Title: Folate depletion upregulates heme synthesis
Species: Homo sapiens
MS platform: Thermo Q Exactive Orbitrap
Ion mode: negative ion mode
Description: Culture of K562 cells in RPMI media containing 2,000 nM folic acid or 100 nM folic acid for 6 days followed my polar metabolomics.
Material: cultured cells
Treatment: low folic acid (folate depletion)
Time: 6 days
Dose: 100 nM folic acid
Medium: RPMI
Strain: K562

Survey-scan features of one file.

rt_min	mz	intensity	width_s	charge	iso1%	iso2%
0.51	94.981	2.9e6	18	1	0	-
0.63	94.980	3.0e6	8	-	-	-
1.31	94.981	2.9e6	17	-	-	-
1.61	747.520	1.4e6	11	1	77	26
1.61	865.507	1.3e6	11	1	55	-
1.61	883.538	1.0e6	11	1	53	-
1.61	867.521	8.2e5	9	1	40	30
1.64	885.553	2.1e6	11	1	48	27
1.64	764.527	1.1e6	13	1	43	63
1.64	788.551	8.3e5	13	1	41	54
1.68	820.574	6.8e6	26	1	47	13
1.68	846.591	2.3e6	24	1	50	25
1.68	792.543	1.9e6	19	1	43	29
1.68	818.558	1.6e6	17	1	47	-
1.68	868.575	9.9e5	15	1	47	-
1.68	842.560	9.5e5	17	1	53	-
1.68	742.541	9.1e5	19	1	47	-
1.70	325.184	1.6e6	13	1	21	4
1.71	283.264	2.2e6	15	1	19	-
1.71	311.168	1.6e6	11	1	20	4
1.71	281.248	8.3e5	14	1	20	-
1.73	298.943	1.9e6	8	1	6	5
1.75	374.245	5.8e6	12	1	23	3
1.77	255.233	4.4e6	14	1	17	1
1.79	205.160	9.3e6	17	1	15	1
1.79	327.072	1.9e6	9	1	15	2
1.82	296.041	1.1e6	9	1	14	-
1.84	374.073	5.9e6	9	1	15	3
1.84	371.062	2.2e6	8	1	16	3
1.84	312.036	1.3e6	9	1	13	-
1.84	311.041	1.1e6	9	1	13	15
1.86	301.056	3.8e6	9	1	13	-
1.86	386.073	2.2e6	10	1	16	3
1.86	225.040	8.3e5	7	1	10	-
1.88	326.052	1.2e6	11	1	14	-
1.89	169.014	1.4e7	11	1	7	-
1.89	369.046	7.0e6	9	1	17	3
1.91	354.083	8.1e5	17	1	16	-
1.93	257.030	5.6e6	12	1	11	-
1.93	199.025	3.5e6	11	1	9	-
1.93	416.083	2.6e6	9	1	16	4
1.95	398.073	2.1e6	8	1	18	4
1.95	358.078	1.3e6	9	1	15	4
1.95	331.030	1.2e6	13	1	12	-
1.95	556.326	8.0e5	16	1	32	6
1.97	273.025	9.5e6	8	1	11	2
1.97	254.030	3.4e6	8	1	10	-
1.97	157.123	2.8e6	11	1	8	-
1.97	317.051	2.3e6	9	1	13	4
1.97	229.035	2.0e6	8	1	9	-
1.97	197.009	1.2e6	9	-	-	-
1.97	165.041	1.1e6	11	-	-	-
2.00	313.056	1.6e7	9	1	14	2
2.00	171.139	6.7e6	11	1	12	-
2.00	200.056	1.7e6	9	-	-	-
2.00	154.014	1.5e6	11	-	-	-
2.02	243.014	3.0e6	9	1	9	-
2.02	315.035	2.2e6	13	1	14	-
2.04	273.061	4.1e7	8	1	12	2
2.04	209.057	2.3e6	9	1	11	-
2.04	383.073	1.4e6	8	1	19	7
2.07	270.062	1.1e7	7	1	11	2
2.07	238.035	8.6e6	7	1	12	1
2.07	285.025	3.9e6	10	1	13	2
2.07	241.035	3.2e6	8	1	10	-
2.07	242.176	2.5e6	9	1	14	-
2.07	210.041	2.5e6	17	1	10	-
2.07	307.112	2.2e6	9	1	16	5
2.07	227.020	1.7e6	11	-	-	-
2.07	206.009	1.0e6	11	-	-	-
2.07	271.009	8.7e5	9	1	12	-
2.07	359.073	8.6e5	9	1	12	-
2.11	143.108	1.9e6	15	1	11	-
2.11	268.046	1.2e6	9	1	13	-
2.14	228.051	4.4e7	9	1	10	1
2.14	347.062	2.3e6	9	1	12	5
2.14	166.014	1.4e6	13	-	-	-
2.14	286.056	1.1e6	15	-	-	-
2.14	254.067	1.1e6	11	1	12	-
2.14	129.092	8.9e5	11	-	-	-
2.16	259.045	4.6e7	10	1	11	2
2.16	310.057	1.0e7	8	1	15	3
2.18	262.056	4.8e6	6	1	9	2
2.18	158.046	4.3e6	9	-	-	-
2.18	156.006	4.2e6	9	1	7	-
2.18	216.051	3.6e6	11	1	9	-
2.18	94.980	3.4e6	80	-	-	-
2.18	196.025	2.8e6	17	1	8	-
2.18	156.030	2.1e6	11	-	-	-
2.18	271.045	1.7e6	13	1	12	-
2.18	214.035	1.4e6	11	-	-	-
2.18	152.035	8.2e5	17	-	-	-
2.18	284.041	8.0e5	13	-	-	-
2.18	283.046	7.8e5	10	1	18	-
2.20	227.056	1.3e6	8	-	-	-
2.22	289.056	2.1e7	8	1	12	2
2.22	215.019	7.1e6	11	1	8	-
2.22	151.999	3.8e6	11	-	-	-
2.22	243.051	2.7e6	8	1	10	-
2.22	184.025	2.5e6	11	1	18	-
